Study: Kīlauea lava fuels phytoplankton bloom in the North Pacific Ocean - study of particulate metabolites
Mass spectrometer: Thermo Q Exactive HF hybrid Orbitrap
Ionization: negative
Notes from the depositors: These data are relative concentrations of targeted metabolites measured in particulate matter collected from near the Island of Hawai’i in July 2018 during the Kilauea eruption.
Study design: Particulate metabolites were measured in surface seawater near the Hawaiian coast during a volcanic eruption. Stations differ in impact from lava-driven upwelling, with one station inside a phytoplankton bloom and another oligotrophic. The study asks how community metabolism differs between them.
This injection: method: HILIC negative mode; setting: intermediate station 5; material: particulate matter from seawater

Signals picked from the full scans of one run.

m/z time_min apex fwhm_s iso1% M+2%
147.067 11.55 9.1e4 6 - -
154.947 11.56 1.9e5 19 - -
262.103 11.56 7.3e4 18 - -
129.018 11.58 2.6e5 9 - -
178.036 11.58 2.3e5 10 - -
254.882 11.58 1.7e5 13 - -
243.135 11.58 1.1e5 10 - -
139.003 11.58 1.0e5 10 - -
225.124 11.58 1.0e5 8 - -
60.976 11.58 9.3e4 7 - -
208.934 11.59 2.2e5 20 - -
194.905 11.59 1.8e5 31 - -
269.115 11.59 1.2e5 9 - -
355.154 11.59 6.8e4 10 - -
116.949 11.59 6.6e4 6 - -
114.935 11.61 2.8e5 12 - -
433.076 11.61 2.3e5 7 - -
399.155 11.61 2.0e5 9 - -
435.074 11.61 1.8e5 9 - -
61.027 11.61 1.5e5 14 - -
211.109 11.61 9.4e4 5 - -
321.050 11.61 8.0e4 6 - -
232.925 11.61 8.0e4 13 - -
95.979 11.63 3.4e5 81 - -
60.869 11.63 2.5e5 13 - -
388.123 11.63 1.8e5 9 - -
377.086 11.63 1.8e5 9 - -
170.996 11.63 1.2e5 26 - -
187.024 11.63 1.0e5 9 - -
210.932 11.63 9.2e4 24 - -
411.096 11.63 9.1e4 7 - -
228.070 11.63 7.1e4 7 - -
128.900 11.63 5.3e4 7 - -
118.040 11.64 2.0e5 10 - -
180.942 11.64 6.0e4 10 - -
150.937 11.64 5.9e4 32 - -
61.017 11.66 1.3e5 17 - -
166.028 11.67 7.4e4 5 - -
224.919 11.67 7.3e4 17 - -
147.029 11.67 5.3e4 18 - -
185.045 11.67 5.2e4 10 - -
96.976 11.69 2.4e5 68 - -
214.080 11.69 2.0e5 66 - -
60.957 11.69 1.3e5 48 - -
207.953 11.69 7.2e4 21 - -
283.630 11.69 5.6e4 26 - -
222.970 11.69 5.6e4 11 - -
116.949 11.70 7.4e4 11 - -
129.055 11.70 5.8e4 13 - -
135.006 11.70 3.9e4 7 - -
170.937 11.72 8.0e4 43 - -
61.027 11.73 1.7e5 27 - -
138.920 11.73 7.4e4 15 - -
72.992 11.73 6.0e4 7 - -
119.037 11.73 5.7e4 6 - -
129.091 11.73 5.7e4 7 - -
284.268 11.73 5.6e4 17 - -
61.017 11.75 1.6e5 18 - -
84.008 11.76 6.7e4 9 - -
121.955 11.76 5.2e4 9 - -
350.867 11.78 1.5e5 47 - -
152.970 11.78 1.0e5 55 - -
138.019 11.78 7.4e4 17 - -
134.985 11.78 5.4e4 10 - -
114.935 11.81 2.9e5 30 - -
199.170 11.81 6.9e4 7 - -
175.031 11.81 6.8e4 40 - -
171.138 11.81 6.6e4 27 - -
152.947 11.84 3.3e5 88 - -
176.817 11.84 2.2e5 5 - -
249.970 11.84 2.1e5 108 - -
135.944 11.84 1.8e5 26 - -
180.812 11.84 1.4e5 9 - -
257.939 11.84 1.0e5 13 - -
60.974 11.84 9.7e4 12 - -
441.126 11.84 6.0e4 8 - -
138.859 11.84 5.9e4 15 - -
112.998 11.84 5.9e4 10 - -
61.007 11.85 8.4e4 58 - -
104.034 11.85 7.6e4 6 - -
129.055 11.85 5.9e4 10 - -
239.113 11.85 4.9e4 9 - -
117.040 11.87 2.7e5 200 - -
98.024 11.87 7.8e4 5 - -
60.869 11.88 3.1e5 18 - -
60.975 11.88 1.0e5 20 - -
61.003 11.90 1.8e5 14 - -
250.963 11.90 6.3e4 14 - -
157.051 11.91 1.2e5 8 - -
77.968 11.91 9.1e4 47 - -
311.399 11.93 9.5e4 5 - -
193.973 11.95 7.4e4 11 - -
174.889 11.96 2.1e5 10 - -
74.024 11.96 8.2e4 10 - -
87.008 11.98 7.7e4 36 - -
60.957 11.99 1.5e5 19 - -
214.048 11.99 9.3e4 5 - -
136.957 11.99 7.9e4 42 - -
162.976 12.01 1.2e5 87 - -
96.984 12.01 6.0e4 57 - -
194.970 12.02 5.8e4 14 - -
84.008 12.02 5.2e4 5 - -
157.011 12.04 6.9e4 7 - -
89.023 12.07 8.0e4 60 - -
136.979 12.07 7.1e4 32 - -
61.008 12.08 9.4e4 41 - -
311.399 12.08 8.7e4 11 - -
228.070 12.08 7.9e4 24 - -
140.965 12.10 9.0e4 57 - -
138.019 12.10 6.8e4 20 - -
283.630 12.10 5.6e4 10 - -
391.022 12.11 1.7e5 11 - -
346.056 12.13 3.1e5 12 - -
139.031 12.13 1.3e5 11 - -
94.963 12.13 8.5e4 59 - -
350.045 12.13 5.7e4 7 - -
117.018 12.14 5.7e4 7 - -
224.919 12.14 4.5e4 6 - -
352.045 12.16 2.2e5 13 - -
61.008 12.16 8.5e4 41 - -
311.897 12.16 7.3e4 5 - -
61.027 12.17 1.6e5 20 - -
188.056 12.17 6.9e4 5 - -
170.833 12.17 6.7e4 11 - -
60.978 12.19 1.0e5 45 - -
60.976 12.19 1.0e5 26 - -
145.050 12.19 9.6e4 7 - -
264.943 12.19 5.0e4 6 - -
60.967 12.20 1.6e5 9 - -
84.008 12.20 6.9e4 7 - -
60.869 12.22 3.2e5 11 - -
61.016 12.22 1.2e5 8 - -
61.010 12.22 9.3e4 30 - -
157.000 12.23 1.1e5 85 - -
130.983 12.23 9.6e4 74 - -
152.926 12.25 5.8e4 11 - -
156.000 12.27 3.2e5 200 - -
112.985 12.27 5.5e4 9 - -
60.870 12.30 3.2e5 19 - -
244.016 12.30 1.8e5 7 - -
61.027 12.30 1.6e5 12 - -
202.003 12.30 1.3e5 8 - -
243.000 12.30 8.4e4 5 - -
211.282 12.30 6.0e4 7 - -
203.992 12.31 1.5e5 8 - -
214.021 12.31 9.5e4 5 - -
335.099 12.33 1.8e5 9 - -
188.023 12.33 1.1e5 8 - -
76.997 12.33 7.6e4 14 - -
121.051 12.34 1.0e5 8 - -
284.268 12.34 5.6e4 16 - -
118.040 12.36 1.2e5 13 - -
61.011 12.36 1.1e5 6 - -
171.138 12.36 7.9e4 37 - -
85.028 12.37 6.3e4 25 - -
112.998 12.37 4.2e4 7 - -
111.926 12.39 5.7e4 7 - -
61.037 12.40 6.4e4 10 - -
157.997 12.43 1.2e5 55 - -
84.008 12.43 6.0e4 12 - -
60.957 12.45 1.3e5 10 - -
61.009 12.45 1.0e5 39 - -
110.984 12.45 7.2e4 19 - -
175.031 12.45 7.2e4 7 - -
98.024 12.45 6.8e4 13 - -
114.935 12.46 3.0e5 22 - -
388.123 12.46 1.1e5 8 - -
433.109 12.46 6.6e4 8 - -
89.023 12.46 6.4e4 15 - -
61.036 12.48 1.3e5 89 - -
78.958 12.48 1.3e5 21 - -
433.076 12.48 6.8e4 6 - -
160.061 12.48 6.8e4 9 - -
228.070 12.48 4.6e4 5 - -
391.123 12.49 2.5e5 11 - -
214.080 12.49 2.0e5 42 - -
377.086 12.49 1.4e5 10 - -
355.154 12.49 1.0e5 7 - -
411.096 12.49 7.3e4 5 - -
60.869 12.51 3.1e5 5 - -
399.155 12.51 1.5e5 9 - -
129.091 12.51 9.7e4 67 - -
170.833 12.51 6.6e4 12 - -
168.836 12.51 5.9e4 5 - -
60.967 12.52 1.5e5 8 - -
227.690 12.52 1.2e5 81 - -
61.016 12.54 1.3e5 16 - -
61.010 12.54 1.2e5 10 - -
60.976 12.54 1.1e5 15 - -
429.126 12.55 3.0e5 7 - -
60.975 12.55 1.2e5 34 - -
88.039 12.55 7.6e4 11 - -
172.010 12.57 1.3e5 8 - -
138.019 12.57 6.9e4 13 - -
103.039 12.57 5.7e4 5 - -
270.066 12.58 9.2e4 82 - -
312.398 12.58 7.9e4 11 - -
132.056 12.60 1.6e5 9 - -
120.056 12.60 1.2e5 18 - -
237.062 12.60 1.1e5 8 - -
121.051 12.60 1.1e5 11 - -
136.051 12.60 4.6e4 7 - -
205.159 12.62 2.5e5 153 - -
60.980 12.62 1.0e5 14 - -
175.031 12.62 6.7e4 11 - -
136.891 12.62 5.8e4 16 - -
60.957 12.65 1.7e5 49 - -
131.034 12.65 1.2e5 12 - -
60.976 12.65 9.6e4 21 - -
154.947 12.65 7.4e4 12 - -
310.898 12.66 1.0e5 6 - -
210.938 12.66 9.5e4 15 - -
161.045 12.66 6.8e4 7 - -
283.630 12.66 6.5e4 22 - -
60.869 12.69 3.1e5 12 - -
133.017 12.69 1.2e5 11 - -
61.008 12.71 1.0e5 40 - -
178.945 12.71 8.2e4 18 - -
227.058 12.71 6.3e4 9 - -
61.027 12.72 1.6e5 24 - -
61.027 12.74 1.7e5 27 - -
95.957 12.74 6.9e4 11 - -
311.898 12.77 1.3e5 16 - -
147.029 12.77 1.0e5 25 - -
152.970 12.77 6.6e4 7 - -
310.898 12.80 9.8e4 30 - -
84.008 12.80 8.5e4 16 - -
227.694 12.80 7.3e4 5 - -
60.869 12.81 3.2e5 6 - -
103.039 12.81 9.2e4 18 - -
180.812 12.81 4.4e4 6 - -
87.008 12.83 7.8e4 21 - -
114.935 12.84 3.1e5 9 - -
284.268 12.86 7.3e4 13 - -
211.282 12.86 4.4e4 11 - -
283.630 12.88 7.5e4 11 - -
132.056 12.89 2.1e5 7 - -
312.398 12.89 8.5e4 7 - -
98.024 12.89 7.5e4 21 - -
311.399 12.91 8.8e4 10 - -
78.958 12.92 1.0e5 18 - -
207.953 12.92 7.6e4 39 - -
153.948 12.92 6.1e4 10 - -
215.074 12.94 2.8e5 178 - -
60.967 12.94 1.3e5 26 - -
84.008 12.94 7.7e4 14 - -
60.977 12.95 9.4e4 19 - -
129.055 12.97 6.9e4 12 - -
101.023 12.98 7.6e4 30 - -
115.039 13.00 1.4e5 21 - -
170.996 13.00 8.4e4 17 - -
210.938 13.00 6.5e4 7 - -
180.812 13.00 4.4e4 5 - -
102.026 13.01 1.3e5 6 - -
73.028 13.03 2.3e5 12 - -
120.037 13.03 1.2e5 6 - -
134.985 13.03 7.8e4 6 - -
147.029 13.05 1.2e5 19 - -
161.024 13.05 9.7e4 6 - -
171.138 13.05 8.5e4 23 - -
60.869 13.06 3.0e5 13 - -
114.935 13.06 2.9e5 16 - -
421.076 13.06 8.2e4 9 - -
214.080 13.08 2.1e5 33 - -
228.070 13.08 8.8e4 60 - -
93.033 13.09 2.0e5 90 - -
227.694 13.09 1.0e5 8 - -
283.637 13.09 8.8e4 185 - -
85.028 13.09 7.0e4 5 - -
175.031 13.11 7.0e4 24 - -
312.397 13.11 6.8e4 5 - -
226.054 13.12 3.3e5 197 - -
111.019 13.12 6.9e4 5 - -
130.983 13.17 1.0e5 88 - -
323.029 13.18 1.4e5 10 - -
60.869 13.20 3.4e5 10 - -
101.023 13.20 2.1e5 8 - -
145.013 13.21 2.8e5 8 - -
61.003 13.21 1.7e5 12 - -
312.897 13.21 8.7e4 24 - -
164.939 13.21 5.8e4 13 - -
205.035 13.24 1.3e5 7 - -
312.397 13.24 9.1e4 24 - -
103.039 13.24 7.8e4 16 - -
134.984 13.26 6.4e4 9 - -
134.985 13.26 6.3e4 8 - -
170.996 13.26 4.7e4 11 - -
101.060 13.28 1.7e5 16 - -
118.965 13.28 1.2e5 161 - -
270.066 13.29 1.1e5 94 - -
176.817 13.29 5.1e4 6 - -
107.035 13.31 3.5e5 8 - -
179.056 13.31 3.3e5 9 - -
219.036 13.31 1.5e5 9 - -
161.045 13.31 8.3e4 10 - -
76.997 13.31 6.6e4 9 - -
207.953 13.32 7.6e4 11 - -
91.029 13.35 1.7e5 8 - -
75.008 13.35 1.3e5 50 - -
283.630 13.35 6.3e4 27 - -
160.979 13.37 3.1e5 181 - -
311.898 13.37 1.2e5 57 - -
60.974 13.37 1.1e5 7 - -
60.974 13.38 1.1e5 51 - -
105.045 13.38 7.4e4 7 - -
231.049 13.38 7.0e4 5 - -
176.956 13.40 1.3e5 16 - -
89.023 13.40 7.7e4 19 - -
112.985 13.40 6.4e4 9 - -
141.001 13.41 1.5e5 63 - -
162.976 13.41 1.3e5 48 - -
61.027 13.43 1.5e5 7 - -
61.009 13.44 1.1e5 14 - -
114.935 13.46 3.0e5 23 - -
214.832 13.46 8.0e4 13 - -
152.970 13.46 8.0e4 8 - -
135.982 13.47 1.3e5 105 - -
312.897 13.47 7.2e4 20 - -
348.881 13.47 6.9e4 9 - -
134.984 13.47 5.5e4 5 - -
61.010 13.50 1.0e5 5 - -
213.074 13.52 2.1e5 7 - -
208.941 13.52 8.7e4 14 - -
256.236 13.53 6.5e4 7 - -
85.028 13.55 6.2e4 14 - -
89.023 13.56 6.5e4 8 - -
132.056 13.58 1.7e5 6 - -
193.973 13.60 1.1e5 95 - -
142.916 13.60 7.9e4 8 - -
109.040 13.61 2.5e5 7 - -
134.864 13.63 3.0e5 7 - -
134.960 13.63 2.1e5 52 - -
560.877 13.63 8.1e4 6 - -
190.918 13.63 4.8e4 6 - -
157.123 13.64 2.1e5 67 - -
127.896 13.64 1.8e5 27 - -
61.015 13.66 1.1e5 6 - -
134.986 13.66 5.0e4 5 - -
192.972 13.67 3.1e5 163 - -
133.013 13.70 2.2e5 5 - -
61.027 13.70 1.9e5 22 - -
157.000 13.70 1.0e5 42 - -
103.039 13.70 7.8e4 37 - -
227.693 13.73 1.3e5 53 - -
60.974 13.73 1.1e5 31 - -
114.935 13.75 3.3e5 16 - -
93.033 13.75 2.0e5 60 - -
228.070 13.75 8.9e4 14 - -
107.035 13.76 2.7e5 10 - -
87.044 13.76 1.7e5 187 - -
150.959 13.76 1.3e5 68 - -
145.051 13.76 8.1e4 9 - -
122.951 13.76 5.2e4 6 - -
214.080 13.78 2.2e5 36 - -
84.008 13.78 9.3e4 19 - -
115.003 13.78 8.8e4 29 - -
76.997 13.79 7.0e4 7 - -
61.017 13.81 2.0e5 17 - -
61.002 13.81 1.8e5 14 - -
61.010 13.81 1.2e5 11 - -
60.957 13.82 1.7e5 33 - -
193.973 13.82 9.9e4 37 - -
311.399 13.82 7.9e4 26 - -
117.018 13.82 7.4e4 9 - -
191.975 13.84 2.9e5 124 - -
161.979 13.84 1.2e5 108 - -
142.916 13.84 6.9e4 8 - -
60.869 13.85 2.3e5 8 - -
310.898 13.85 7.5e4 5 - -
190.918 13.85 6.8e4 8 - -
105.935 13.85 6.8e4 28 - -
87.008 13.85 6.0e4 16 - -
112.922 13.85 4.7e4 7 - -
194.905 13.87 7.3e4 19 - -
154.947 13.87 5.3e4 11 - -
133.017 13.88 8.0e4 5 - -
134.985 13.88 4.6e4 6 - -
206.952 13.91 3.5e5 165 - -
60.947 13.91 2.1e5 56 - -
60.979 13.91 1.3e5 6 - -
60.956 13.93 2.0e5 20 - -
89.023 13.93 7.8e4 6 - -
61.009 13.96 1.1e5 23 - -
115.075 13.98 2.1e5 143 - -
91.021 13.98 1.6e5 36 - -
94.963 13.98 1.1e5 74 - -
218.970 13.98 9.9e4 121 - -
129.091 13.98 9.5e4 11 - -
132.056 13.99 1.8e5 14 - -
118.040 13.99 1.0e5 18 - -
198.968 13.99 8.3e4 9 - -
171.138 14.04 9.6e4 48 - -
289.033 14.05 1.7e5 17 - -
208.950 14.05 1.2e5 40 - -
250.963 14.05 5.6e4 7 - -
110.933 14.05 5.6e4 8 - -
61.003 14.07 1.4e5 16 - -
151.950 14.07 7.8e4 12 - -
213.074 14.08 2.4e5 16 - -
138.019 14.08 7.7e4 6 - -
